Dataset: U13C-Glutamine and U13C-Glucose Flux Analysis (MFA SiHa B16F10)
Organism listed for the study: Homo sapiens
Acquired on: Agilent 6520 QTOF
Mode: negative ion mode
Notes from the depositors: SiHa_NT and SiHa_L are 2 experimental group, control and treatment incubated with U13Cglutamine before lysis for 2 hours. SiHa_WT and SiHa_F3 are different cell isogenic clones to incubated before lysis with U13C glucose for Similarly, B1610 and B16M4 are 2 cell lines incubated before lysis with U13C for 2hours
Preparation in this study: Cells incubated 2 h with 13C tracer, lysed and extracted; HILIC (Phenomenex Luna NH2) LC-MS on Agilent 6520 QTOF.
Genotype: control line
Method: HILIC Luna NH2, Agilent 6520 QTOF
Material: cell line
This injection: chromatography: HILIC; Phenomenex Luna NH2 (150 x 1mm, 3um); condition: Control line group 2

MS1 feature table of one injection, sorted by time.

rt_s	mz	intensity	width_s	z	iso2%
1687	264.007	1.5e3	33	-	-
1687	268.152	1.2e3	40	-	-
1687	446.261	1.0e3	5	-	-
1687	713.188	8.9e2	30	-	-
1688	205.160	1.2e3	23	-	-
1688	371.870	1.2e3	9	-	-
1688	134.973	1.1e3	47	-	-
1688	552.817	9.4e2	135	-	-
1689	436.970	2.1e3	119	-	-
1689	364.889	1.9e3	56	-	-
1689	473.289	1.3e3	36	-	-
1689	259.920	9.6e2	26	-	-
1689	702.504	8.8e2	35	-	-
1690	318.146	1.4e3	11	-	-
1690	265.293	1.0e3	62	-	-
1690	519.325	8.8e2	33	-	-
1691	143.108	9.8e2	39	-	-
1691	132.937	8.9e2	15	-	-
1691	171.138	8.9e2	65	-	-
1691	407.251	8.4e2	6	-	-
1692	481.174	2.0e3	34	1	-
1692	517.118	1.7e3	24	-	-
1693	515.152	2.4e3	26	1	-
1693	806.985	1.6e3	9	-	-
1693	514.946	1.1e3	85	-	-
1693	643.364	8.4e2	22	-	-
1694	539.141	1.3e3	63	-	-
1694	202.054	1.1e3	22	-	-
1694	380.975	1.0e3	46	-	-
1695	699.493	1.6e3	43	-	-
1695	447.265	1.3e3	31	-	-
1695	176.925	1.0e3	18	-	-
1696	371.867	1.4e3	72	-	-
1696	312.987	1.3e3	15	-	-
1697	247.046	1.8e3	48	-	-
1697	120.035	9.0e2	8	-	-
1699	433.290	1.8e3	50	-	-
1699	459.297	1.2e3	9	-	-
1699	541.159	1.1e3	33	-	-
1699	435.273	1.0e3	18	-	-
1700	194.937	2.7e3	11	-	-
1700	265.004	1.3e3	10	-	-
1700	199.172	1.0e3	20	-	-
1701	418.247	1.0e3	28	-	-
1702	208.071	2.2e3	188	-	-
1702	291.102	9.6e2	14	-	-
1702	719.180	8.6e2	15	-	-
1703	414.872	2.2e3	174	-	-
1703	275.107	2.0e3	58	-	-
1703	700.499	9.8e2	35	-	-
1703	1030.016	9.0e2	8	-	-
1703	442.142	8.6e2	11	-	-
1703	448.268	8.5e2	13	-	-
1704	288.909	2.8e3	147	-	-
1704	661.201	9.3e2	28	-	-
1705	534.809	2.7e3	143	-	-
1705	456.832	2.4e3	203	-	-
1705	395.868	2.2e3	91	-	-
1705	398.863	2.2e3	172	-	-
1705	723.495	1.4e3	65	-	-
1705	120.038	1.2e3	32	-	-
1705	539.147	1.1e3	16	-	-
1705	353.857	9.7e2	22	-	-
1705	277.121	9.7e2	64	-	-
1705	209.068	9.6e2	47	-	-
1705	997.018	9.3e2	38	-	-
1706	325.025	1.5e3	21	-	-
1706	440.871	1.1e3	96	1	-
1706	489.295	1.0e3	14	-	-
1707	289.059	2.0e3	47	1	-
1707	443.135	1.0e3	5	-	-
1708	293.174	1.3e3	37	-	-
1708	192.907	8.9e2	46	-	-
1709	134.971	8.7e2	10	-	-
1709	466.126	8.7e2	14	-	-
1709	415.875	8.4e2	36	-	-
1711	473.845	1.6e3	155	-	-
1711	235.110	1.1e3	60	-	-
1712	330.989	1.1e3	12	-	-
1712	449.289	9.4e2	6	-	-
1712	372.867	9.4e2	50	-	-
1712	291.101	8.7e2	5	-	-
1712	297.152	8.5e2	55	-	-
1713	233.048	1.6e3	18	-	-
1713	366.887	1.1e3	76	-	-
1713	469.209	9.0e2	8	-	-
1714	257.924	9.2e2	17	-	-
1715	194.935	2.3e3	9	-	-
1715	268.154	1.2e3	47	-	-
1715	272.881	8.5e2	34	-	-
1716	313.252	1.2e3	45	-	-
1716	594.776	8.9e2	46	-	-
1716	639.212	8.8e2	25	-	-
1716	489.294	8.4e2	32	-	-
1717	445.223	1.2e3	15	-	-
1717	494.960	9.3e2	38	-	-
1718	333.268	2.4e3	46	-	-
1718	443.130	1.1e3	10	-	-
1719	553.195	1.9e3	19	-	-
1719	536.807	1.1e3	75	-	-
